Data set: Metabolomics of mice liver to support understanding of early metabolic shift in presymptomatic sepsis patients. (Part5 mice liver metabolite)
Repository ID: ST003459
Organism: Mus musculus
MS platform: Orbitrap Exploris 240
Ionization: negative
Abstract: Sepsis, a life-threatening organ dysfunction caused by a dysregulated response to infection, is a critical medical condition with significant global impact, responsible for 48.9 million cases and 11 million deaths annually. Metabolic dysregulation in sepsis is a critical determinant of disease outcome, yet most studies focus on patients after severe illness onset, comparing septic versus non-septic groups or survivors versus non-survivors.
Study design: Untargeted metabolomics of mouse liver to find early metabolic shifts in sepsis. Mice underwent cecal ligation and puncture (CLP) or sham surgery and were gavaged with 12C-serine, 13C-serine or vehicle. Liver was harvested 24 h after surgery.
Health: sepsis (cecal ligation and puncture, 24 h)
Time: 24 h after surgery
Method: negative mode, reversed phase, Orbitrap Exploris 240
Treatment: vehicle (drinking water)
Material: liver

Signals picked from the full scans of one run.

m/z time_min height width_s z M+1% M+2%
468.816 12.21 3.8e4 8 - - -
541.824 12.21 3.7e4 5 - - -
308.864 12.21 3.4e4 10 - - -
266.896 12.22 4.1e4 39 - - -
123.911 12.24 4.0e4 9 - - -
251.915 12.25 4.2e4 18 - - -
89.941 12.26 4.5e4 65 - - -
184.890 12.26 4.1e4 18 - - -
507.876 12.26 3.8e4 17 - - -
200.859 12.27 1.3e5 3 - - -
219.951 12.27 1.3e5 33 - - -
209.922 12.27 1.0e5 9 - - -
175.962 12.27 7.3e4 26 - - -
218.952 12.27 4.3e4 39 - - -
83.931 12.27 4.2e4 5 - - -
306.925 12.27 3.8e4 24 - - -
102.934 12.28 7.7e4 4 - - -
342.854 12.28 4.0e4 101 - - -
597.790 12.28 4.0e4 7 - - -
192.890 12.28 3.7e4 23 - - -
539.825 12.28 3.4e4 12 - - -
414.851 12.30 3.4e4 15 - - -
188.888 12.31 4.6e4 118 - - -
327.907 12.31 3.9e4 11 - - -
289.895 12.32 5.2e4 11 - - -
214.926 12.32 3.8e4 10 - - -
176.949 12.33 4.3e4 101 - - -
474.781 12.33 3.9e4 34 - - -
147.935 12.33 3.4e4 31 - - -
598.854 12.35 3.6e4 26 - - -
271.874 12.36 3.5e4 13 - - -
495.792 12.36 3.4e4 7 - - -
330.827 12.36 3.3e4 6 - - -
539.860 12.37 3.5e4 12 - - -
157.863 12.38 3.3e4 10 - - -
199.887 12.39 4.4e4 7 - - -
544.819 12.39 3.9e4 6 - - -
793.690 12.40 4.3e4 14 - - -
456.132 12.40 4.1e4 5 - - -
394.818 12.40 3.9e4 12 - - -
454.135 12.41 4.8e4 17 - - -
500.785 12.41 4.0e4 16 - - -
372.901 12.42 4.1e4 10 - - -
464.164 12.43 6.2e4 9 - - -
290.890 12.43 3.5e4 20 - - -
228.897 12.43 3.3e4 3 - - -
355.849 12.44 3.7e4 10 - - -
223.901 12.45 1.4e5 14 - - -
178.961 12.47 5.3e4 7 - - -
591.763 12.47 3.5e4 5 - - -
173.876 12.47 3.4e4 21 - - -
251.915 12.48 3.5e4 16 - - -
219.951 12.49 1.2e5 18 - - -
178.904 12.49 3.7e4 53 - - -
218.952 12.49 3.3e4 7 - - -
452.923 12.50 4.1e4 28 - - -
102.934 12.51 7.8e4 8 - - -
260.917 12.51 4.1e4 74 - - -
302.874 12.51 4.0e4 9 - - -
285.853 12.51 3.9e4 23 - - -
398.887 12.51 3.5e4 12 - - -
201.867 12.51 3.4e4 5 - - -
142.929 12.51 3.3e4 17 - - -
141.936 12.52 3.8e4 11 - - -
158.939 12.52 3.4e4 7 - - -
172.894 12.53 4.6e4 127 - - -
204.974 12.53 3.9e4 28 - - -
324.846 12.53 3.7e4 18 - - -
188.888 12.54 4.6e4 80 - - -
271.874 12.54 4.0e4 4 - - -
318.798 12.55 4.1e4 61 - - -
184.890 12.56 4.1e4 12 - - -
367.877 12.56 3.7e4 26 - - -
175.962 12.59 6.5e4 15 - - -
519.778 12.59 4.2e4 71 - - -
333.865 12.59 3.5e4 6 - - -
327.906 12.60 4.2e4 9 - - -
294.880 12.60 3.7e4 47 - - -
455.787 12.60 3.5e4 13 - - -
223.901 12.62 1.4e5 16 - - -
550.800 12.62 4.0e4 57 - - -
468.816 12.62 4.0e4 22 - - -
624.708 12.62 3.9e4 18 - - -
218.952 12.62 3.4e4 7 - - -
384.874 12.63 4.6e4 27 - - -
154.974 12.63 4.0e4 97 - - -
166.994 12.63 3.7e4 34 - - -
525.772 12.64 3.4e4 11 - - -
308.864 12.65 4.7e4 55 - - -
497.814 12.66 3.4e4 5 - - -
304.915 12.68 4.7e4 9 - - -
171.947 12.68 3.7e4 18 - - -
228.897 12.68 3.5e4 30 - - -
193.839 12.68 3.5e4 29 - - -
294.954 12.70 4.8e4 97 - - -
418.846 12.70 3.7e4 17 - - -
355.849 12.70 3.7e4 22 - - -
83.931 12.71 4.8e4 20 - - -
462.878 12.72 7.8e4 20 - - -
199.887 12.72 5.1e4 59 - - -
582.881 12.72 3.8e4 5 - - -
203.074 12.72 3.4e4 18 - - -
654.806 12.73 4.7e4 74 - - -
264.889 12.73 3.8e4 7 - - -
535.807 12.73 3.6e4 12 - - -
452.923 12.75 3.5e4 43 - - -
271.874 12.75 3.4e4 16 - - -
256.868 12.76 4.1e4 98 - - -
187.889 12.76 4.1e4 93 - - -
305.870 12.76 3.7e4 11 - - -
553.876 12.76 3.7e4 29 - - -
292.883 12.77 4.0e4 6 - - -
186.934 12.77 3.8e4 11 - - -
793.691 12.77 3.8e4 37 - - -
130.984 12.77 3.4e4 12 - - -
223.902 12.78 1.4e5 7 - - -
219.951 12.78 1.4e5 11 - - -
251.915 12.78 3.8e4 10 - - -
722.794 12.78 3.6e4 6 - - -
290.890 12.78 3.5e4 18 - - -
212.921 12.80 5.8e4 14 - - -
327.831 12.80 4.9e4 71 - - -
216.870 12.80 3.6e4 22 - - -
561.865 12.81 4.0e4 11 - - -
147.935 12.81 3.6e4 24 - - -
333.864 12.81 3.4e4 5 - - -
624.708 12.82 3.8e4 36 - - -
159.887 12.82 3.8e4 97 - - -
270.971 12.84 5.2e4 116 - - -
172.894 12.84 4.6e4 26 - - -
204.018 12.85 5.0e4 69 - - -
556.720 12.85 4.0e4 14 - - -
191.946 12.85 3.4e4 22 - - -
660.824 12.86 5.0e4 35 - - -
289.895 12.87 4.5e4 37 - - -
257.920 12.87 4.1e4 91 - - -
518.832 12.87 4.1e4 34 - - -
407.879 12.87 3.6e4 36 - - -
157.863 12.89 4.1e4 20 - - -
191.932 12.90 6.1e4 21 - - -
394.818 12.90 3.6e4 10 - - -
219.951 12.93 1.3e5 7 - - -
250.884 12.93 4.4e4 85 - - -
507.876 12.93 4.3e4 63 - - -
365.884 12.93 4.1e4 20 - - -
186.888 12.93 3.5e4 5 - - -
530.792 12.93 3.4e4 3 - - -
102.934 12.95 6.7e4 4 - - -
417.849 12.95 3.9e4 11 - - -
778.711 12.95 3.5e4 19 - - -
754.740 12.96 5.7e4 32 - - -
541.824 12.96 3.6e4 16 - - -
248.922 12.96 3.3e4 12 - - -
168.836 12.97 3.8e4 14 - - -
468.816 12.97 3.3e4 21 - - -
463.890 12.98 4.2e4 22 - - -
487.170 12.99 5.1e4 8 - - -
455.787 12.99 3.4e4 9 - - -
464.164 13.00 2.4e5 7 1 28 26
474.193 13.00 1.1e5 7 - - -
477.142 13.00 8.0e4 7 - - -
536.166 13.00 6.6e4 5 - - -
576.863 13.00 5.0e4 66 - - -
490.112 13.00 3.6e4 3 - - -
667.704 13.00 3.6e4 10 - - -
477.778 13.00 3.5e4 7 - - -
756.024 13.01 5.0e4 5 - - -
526.137 13.01 3.9e4 4 - - -
454.135 13.02 2.5e5 7 1 30 64
766.054 13.02 7.0e4 7 1 42 -
429.267 13.02 4.2e4 6 - - -
407.879 13.02 3.8e4 28 - - -
155.897 13.02 3.8e4 3 - - -
102.933 13.04 8.7e4 11 - - -
224.909 13.04 4.3e4 41 - - -
319.890 13.04 4.1e4 15 - - -
384.874 13.06 4.2e4 38 - - -
617.767 13.06 3.4e4 26 - - -
556.817 13.07 6.4e4 44 - - -
610.810 13.07 4.5e4 85 - - -
276.896 13.07 3.5e4 10 - - -
594.838 13.07 3.4e4 11 - - -
338.874 13.08 1.5e5 3 - - -
223.902 13.08 1.5e5 12 - - -
515.823 13.08 1.5e5 3 - - -
219.951 13.08 1.2e5 19 - - -
527.808 13.08 8.7e4 3 - - -
175.961 13.08 6.3e4 8 - - -
561.865 13.08 5.6e4 18 - - -
201.866 13.08 4.7e4 9 - - -
597.790 13.08 4.5e4 6 - - -
342.825 13.08 4.3e4 25 - - -
184.890 13.08 4.0e4 31 - - -
126.874 13.10 4.4e4 29 - - -
174.926 13.11 6.7e4 8 - - -
102.934 13.12 7.5e4 10 - - -
274.960 13.12 4.9e4 74 - - -
340.203 13.12 3.3e4 18 - - -
162.934 13.13 4.2e4 97 - - -
89.941 13.13 3.8e4 18 - - -
